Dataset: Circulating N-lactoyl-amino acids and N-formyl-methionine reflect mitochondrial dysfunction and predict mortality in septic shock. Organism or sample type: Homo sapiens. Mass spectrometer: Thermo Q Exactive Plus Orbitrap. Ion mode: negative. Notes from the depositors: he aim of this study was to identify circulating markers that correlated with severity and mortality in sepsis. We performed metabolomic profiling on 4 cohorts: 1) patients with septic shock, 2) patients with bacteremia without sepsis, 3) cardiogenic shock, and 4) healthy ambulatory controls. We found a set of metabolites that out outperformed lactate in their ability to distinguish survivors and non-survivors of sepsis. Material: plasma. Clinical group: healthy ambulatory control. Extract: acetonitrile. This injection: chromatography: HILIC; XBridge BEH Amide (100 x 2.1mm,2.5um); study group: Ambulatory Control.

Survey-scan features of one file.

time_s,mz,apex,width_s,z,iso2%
292,307.047,8.0e5,7,-,-
292,134.895,4.7e5,8,-,-
292,198.075,4.6e5,7,-,-
292,156.053,1.8e5,19,-,-
292,296.135,1.7e5,5,-,-
292,396.018,1.7e5,8,-,-
292,124.052,8.4e4,6,-,-
292,343.995,7.6e4,14,-,-
292,134.865,6.7e4,9,-,-
292,102.064,6.6e4,49,-,-
292,84.046,5.0e4,8,-,-
292,171.139,4.7e4,50,-,-
292,215.015,3.3e4,26,-,-
292,408.045,3.2e4,6,-,-
292,279.233,3.2e4,42,-,-
292,160.911,2.9e4,32,-,-
292,397.116,2.9e4,14,-,-
293,126.012,6.7e5,11,-,-
293,521.033,5.8e5,8,1,18
293,124.054,2.9e5,7,-,-
293,646.048,2.3e5,7,-,-
293,123.962,2.3e5,5,-,-
293,351.074,2.2e5,8,-,-
293,257.078,1.5e5,4,-,-
293,374.037,9.6e4,7,-,-
293,345.098,8.8e4,6,-,-
293,104.036,7.8e4,5,-,-
293,174.077,7.2e4,11,-,-
293,292.034,6.9e4,6,-,-
293,189.040,6.8e4,11,-,-
293,191.108,5.7e4,26,-,-
293,156.998,5.2e4,11,-,-
293,135.895,4.3e4,6,-,-
293,334.095,4.0e4,5,-,-
293,118.005,3.4e4,43,-,-
293,102.038,3.3e4,38,-,-
294,624.066,4.9e5,6,-,-
294,749.080,3.8e5,5,1,26
294,227.961,3.3e5,6,-,-
294,874.095,2.6e5,5,1,37
294,223.933,1.5e5,7,-,-
294,136.892,1.3e5,11,-,-
294,626.062,1.3e5,5,-,-
294,218.103,9.0e4,7,-,-
294,773.059,7.4e4,5,-,-
294,250.020,6.7e4,6,-,-
294,285.095,6.3e4,6,-,-
295,130.087,6.7e5,16,-,-
295,85.005,4.9e5,8,-,-
295,771.063,2.2e5,7,-,-
295,175.018,2.0e5,7,-,-
295,185.057,1.4e5,6,-,-
295,896.077,1.3e5,5,-,-
295,423.175,1.2e5,5,-,-
295,229.083,1.1e5,5,-,-
295,793.044,8.4e4,7,-,-
295,270.029,2.8e4,11,-,-
297,281.067,7.8e5,11,1,7
297,286.978,2.5e5,11,-,-
297,292.140,2.5e5,13,-,-
297,298.160,2.3e5,13,-,-
297,337.095,1.7e5,9,-,-
297,417.155,1.4e5,6,-,-
297,357.110,1.0e5,6,-,-
297,297.973,8.8e4,7,-,-
297,482.124,7.5e4,5,-,-
297,143.915,5.9e4,11,-,-
297,310.009,5.3e4,8,-,-
297,380.102,5.1e4,5,-,-
297,545.012,4.8e4,7,-,-
297,99.926,4.7e4,15,-,-
297,336.099,4.4e4,6,-,-
297,558.989,4.0e4,7,-,-
298,169.062,7.6e5,10,1,-
298,102.056,4.2e5,6,-,-
298,452.138,3.9e5,5,-,-
298,164.000,2.1e5,7,-,-
298,310.997,7.5e4,6,-,-
298,172.098,3.8e4,6,-,-
298,273.008,3.8e4,9,-,-
299,299.089,7.6e5,5,-,-
299,128.072,6.1e5,4,-,-
299,113.024,4.9e5,5,-,-
299,292.072,3.9e5,6,-,-
299,329.029,3.3e5,8,-,-
299,261.029,2.6e5,6,-,-
299,99.007,2.3e5,31,-,-
299,105.038,2.2e5,4,-,-
299,474.120,1.5e5,5,-,-
299,107.024,1.5e5,17,-,-
299,208.985,1.4e5,5,-,-
299,202.109,8.8e4,9,-,-
299,334.082,7.9e4,9,-,-
299,246.003,6.6e4,5,-,-
299,123.056,5.5e4,24,-,-
299,104.007,5.5e4,5,-,-
299,207.990,4.9e4,9,-,-
299,125.036,3.7e4,5,-,-
300,106.023,5.6e5,13,-,-
300,181.966,2.3e5,5,-,-
300,135.040,2.0e5,5,-,-
300,409.126,1.0e5,5,-,-
300,98.949,8.3e4,14,-,-
300,278.981,7.7e4,14,-,-
301,288.014,3.3e5,7,-,-
301,84.951,3.0e5,25,-,-
301,142.051,1.8e5,8,-,-
301,353.007,1.8e5,6,-,-
301,264.035,1.7e5,9,-,-
301,132.868,1.4e5,16,-,-
301,106.981,1.2e5,12,-,-
301,105.023,1.1e5,17,-,-
301,343.088,1.0e5,9,-,-
301,349.125,9.4e4,7,-,-
301,210.038,7.9e4,5,-,-
301,326.109,7.0e4,14,-,-
302,82.954,8.3e5,25,-,-
302,375.141,5.8e5,8,-,-
302,187.072,4.7e5,5,-,-
302,111.020,4.6e5,7,-,-
302,133.014,2.9e5,21,-,-
302,360.097,2.7e5,7,-,-
302,81.953,2.6e5,7,-,-
302,203.104,2.5e5,5,-,-
302,73.020,2.3e5,5,-,-
302,278.062,2.3e5,5,-,-
302,338.109,2.3e5,15,-,-
302,368.124,2.1e5,5,-,-
302,344.129,1.7e5,9,-,-
302,374.145,1.7e5,7,-,-
302,115.053,1.6e5,6,-,-
302,366.118,1.6e5,7,-,-
302,313.115,1.4e5,9,-,-
302,243.124,1.2e5,5,-,-
302,355.146,1.2e5,5,-,-
302,160.025,1.2e5,16,-,-
302,208.006,1.1e5,5,-,-
302,244.067,8.7e4,6,-,-
304,222.047,8.2e5,17,-,-
304,366.151,6.4e5,8,1,-
304,369.121,6.3e5,8,1,-
304,309.088,6.0e5,7,-,-
304,360.131,5.9e5,9,1,-
304,175.072,5.9e5,5,-,-
304,173.093,4.7e5,7,-,-
304,299.136,4.3e5,6,-,-
304,185.066,4.2e5,9,-,-
304,330.150,4.1e5,9,-,-
304,324.130,3.7e5,9,-,-
304,353.157,3.5e5,5,-,-
304,132.066,2.5e5,5,-,-
304,358.117,2.4e5,5,-,-
304,106.981,2.4e5,5,-,-
304,185.057,2.1e5,5,-,-
304,364.162,2.1e5,9,-,-
304,264.073,2.0e5,9,-,-
304,201.113,1.9e5,5,-,-
304,225.054,1.6e5,16,-,-
304,359.177,1.3e5,5,-,-
304,256.236,7.1e4,8,-,-
304,349.108,6.8e4,8,-,-
305,326.146,6.8e5,6,-,-
305,142.020,5.3e5,52,-,-
305,179.048,5.2e5,6,-,-
305,332.166,5.2e5,7,-,-
305,275.108,4.6e5,12,-,-
305,272.098,4.2e5,13,-,-
305,394.135,3.4e5,9,-,-
305,370.181,2.4e5,8,-,-
305,88.004,2.1e5,13,-,-
305,118.037,1.8e5,7,-,-
305,179.138,1.7e5,8,-,-
305,147.040,1.6e5,7,-,-
305,287.098,1.6e5,7,-,-
305,190.072,1.4e5,10,-,-
305,286.060,1.2e5,7,-,-
305,112.040,1.2e5,20,-,-
305,334.127,1.1e5,14,-,-
305,156.067,1.1e5,9,-,-
305,123.258,9.3e4,8,-,-
305,290.100,8.3e4,6,-,-
305,124.764,7.8e4,8,-,-
306,299.098,6.6e5,6,-,-
306,305.118,5.9e5,7,-,-
306,133.051,2.5e5,9,-,-
306,84.009,2.3e5,10,-,-
306,99.028,1.9e5,10,-,-
306,96.009,1.5e5,77,-,-
306,185.090,1.3e5,10,-,-
306,124.040,8.1e4,33,-,-
307,182.997,5.3e5,5,-,-
307,259.077,4.7e5,13,-,-
307,145.062,4.2e5,13,-,-
307,312.094,3.5e5,8,-,-
307,112.017,2.5e5,7,-,-
307,318.114,2.5e5,8,-,-
307,311.666,1.8e5,5,-,-
307,181.009,1.6e5,13,-,-
307,401.697,1.6e5,7,-,-
307,86.025,1.6e5,72,-,-
